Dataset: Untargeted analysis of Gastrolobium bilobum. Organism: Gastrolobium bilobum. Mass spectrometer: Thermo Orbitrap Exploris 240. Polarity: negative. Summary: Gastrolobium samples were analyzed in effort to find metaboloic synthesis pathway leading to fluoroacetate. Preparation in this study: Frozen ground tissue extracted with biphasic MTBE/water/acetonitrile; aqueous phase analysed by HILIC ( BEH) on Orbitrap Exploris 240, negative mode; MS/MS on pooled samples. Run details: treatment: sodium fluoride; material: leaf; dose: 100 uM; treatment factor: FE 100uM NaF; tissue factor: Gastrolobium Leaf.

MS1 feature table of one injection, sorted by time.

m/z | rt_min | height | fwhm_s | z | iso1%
272.9281 | 1.04 | 2.0e5 | 3 | - | -
381.0310 | 1.04 | 2.0e5 | 2 | - | -
117.0193 | 1.04 | 1.8e5 | 5 | - | -
489.1801 | 1.04 | 1.2e5 | 1 | - | -
166.9962 | 1.05 | 5.8e5 | 4 | - | -
418.9554 | 1.05 | 1.7e5 | 2 | - | -
68.2365 | 1.05 | 1.0e5 | 1 | - | -
255.9366 | 1.05 | 2.7e5 | 3 | - | -
307.0176 | 1.05 | 2.5e5 | 7 | - | -
517.2115 | 1.05 | 1.9e5 | 2 | - | -
401.9481 | 1.05 | 1.7e5 | 5 | - | -
226.7610 | 1.05 | 1.3e5 | 3 | - | -
288.9566 | 1.05 | 3.3e5 | 2 | - | -
290.9545 | 1.05 | 2.9e5 | 3 | - | -
129.9365 | 1.05 | 1.9e5 | 2 | - | -
178.8152 | 1.05 | 4.9e5 | 5 | - | -
272.0259 | 1.05 | 3.7e5 | 2 | - | -
194.0459 | 1.05 | 3.7e5 | 2 | - | -
180.8129 | 1.05 | 3.0e5 | 3 | - | -
245.0069 | 1.05 | 2.6e5 | 2 | - | -
273.9552 | 1.05 | 2.2e5 | 4 | - | -
174.0169 | 1.05 | 4.9e5 | 2 | - | -
239.0299 | 1.05 | 3.4e5 | 7 | - | -
230.9983 | 1.05 | 3.0e5 | 5 | - | -
554.9960 | 1.05 | 1.6e5 | 5 | - | -
63.5043 | 1.05 | 1.2e5 | 2 | - | -
176.8173 | 1.06 | 3.2e5 | 5 | - | -
477.1037 | 1.06 | 3.0e5 | 3 | - | -
192.0230 | 1.06 | 5.1e5 | 4 | - | -
386.0562 | 1.06 | 3.2e5 | 4 | - | -
101.9338 | 1.06 | 1.1e5 | 1 | - | -
93.0079 | 1.06 | 4.8e5 | 17 | - | -
101.0244 | 1.06 | 4.2e5 | 6 | - | -
150.0561 | 1.06 | 3.5e5 | 2 | - | -
115.0037 | 1.06 | 1.9e5 | 7 | - | -
197.0067 | 1.06 | 1.5e5 | 1 | - | -
175.0133 | 1.06 | 4.8e5 | 2 | - | -
410.0215 | 1.06 | 3.3e5 | 2 | - | -
280.0310 | 1.06 | 1.8e5 | 2 | - | -
321.0460 | 1.06 | 1.5e5 | 2 | - | -
147.0299 | 1.07 | 5.8e5 | 2 | - | -
83.0138 | 1.07 | 4.5e5 | 5 | - | -
275.0409 | 1.07 | 1.9e5 | 2 | - | -
368.0622 | 1.07 | 3.4e5 | 1 | - | -
176.0192 | 1.07 | 2.3e5 | 6 | - | -
348.0431 | 1.07 | 1.4e5 | 1 | - | -
73.0295 | 1.07 | 4.5e5 | 4 | - | -
101.0154 | 1.07 | 1.3e5 | 2 | - | -
336.9991 | 1.07 | 3.3e5 | 1 | - | -
339.1047 | 1.07 | 1.2e5 | 4 | - | -
60.9931 | 1.07 | 9.4e4 | 2 | - | -
382.0628 | 1.08 | 3.3e5 | 1 | - | -
450.1253 | 1.08 | 7.2e4 | 1 | - | -
101.0141 | 1.08 | 1.0e5 | 2 | - | -
357.0051 | 1.08 | 4.1e5 | 2 | - | -
222.0244 | 1.08 | 9.0e4 | 2 | - | -
124.9881 | 1.08 | 8.6e4 | 1 | - | -
177.0405 | 1.08 | 2.1e5 | 3 | - | -
375.0156 | 1.08 | 1.7e5 | 3 | - | -
195.1008 | 1.09 | 8.1e4 | 2 | - | -
58.0379 | 1.09 | 5.5e4 | 1 | - | -
322.1143 | 1.09 | 3.3e5 | 3 | 1 | 16
66.0098 | 1.09 | 9.9e4 | 1 | - | -
127.0037 | 1.09 | 8.9e4 | 2 | - | -
319.0671 | 1.09 | 6.9e4 | 3 | - | -
102.0196 | 1.10 | 1.2e5 | 3 | - | -
237.0408 | 1.10 | 6.8e4 | 2 | - | -
87.0088 | 1.10 | 6.2e4 | 2 | - | -
190.8424 | 1.10 | 7.2e4 | 1 | - | -
90.9999 | 1.10 | 3.2e5 | 3 | - | -
492.3138 | 1.10 | 1.1e5 | 2 | - | -
223.0459 | 1.10 | 1.5e5 | 3 | - | -
211.0936 | 1.10 | 1.3e5 | 2 | - | -
184.0747 | 1.10 | 8.5e4 | 3 | - | -
236.0413 | 1.11 | 2.2e5 | 5 | - | -
206.1033 | 1.11 | 1.2e5 | 2 | - | -
134.0473 | 1.11 | 6.8e4 | 9 | - | -
325.1843 | 1.11 | 6.3e4 | 6 | - | -
128.9596 | 1.11 | 1.3e5 | 11 | - | -
190.0357 | 1.11 | 4.0e5 | 6 | - | -
584.3289 | 1.11 | 6.2e4 | 2 | - | -
173.0189 | 1.12 | 1.1e5 | 1 | - | -
294.0282 | 1.12 | 9.4e4 | 3 | - | -
307.0672 | 1.12 | 8.9e4 | 1 | - | -
168.0666 | 1.12 | 7.5e4 | 2 | - | -
347.0616 | 1.12 | 5.7e4 | 2 | - | -
263.0407 | 1.12 | 2.8e5 | 3 | - | -
433.2079 | 1.12 | 2.8e5 | 2 | 1 | 20
296.9815 | 1.12 | 1.1e5 | 4 | - | -
197.0067 | 1.12 | 7.4e4 | 3 | - | -
304.0287 | 1.12 | 6.7e4 | 4 | - | -
551.2710 | 1.12 | 1.3e5 | 3 | - | -
390.2501 | 1.12 | 6.4e4 | 1 | - | -
281.0514 | 1.12 | 3.5e5 | 2 | 1 | 21
405.0061 | 1.12 | 7.1e4 | 3 | - | -
267.0356 | 1.12 | 6.9e4 | 2 | - | -
386.0569 | 1.12 | 5.2e4 | 2 | - | -
325.0776 | 1.13 | 1.8e5 | 2 | - | -
337.0777 | 1.13 | 1.1e5 | 2 | - | -
100.0040 | 1.13 | 6.5e4 | 4 | - | -
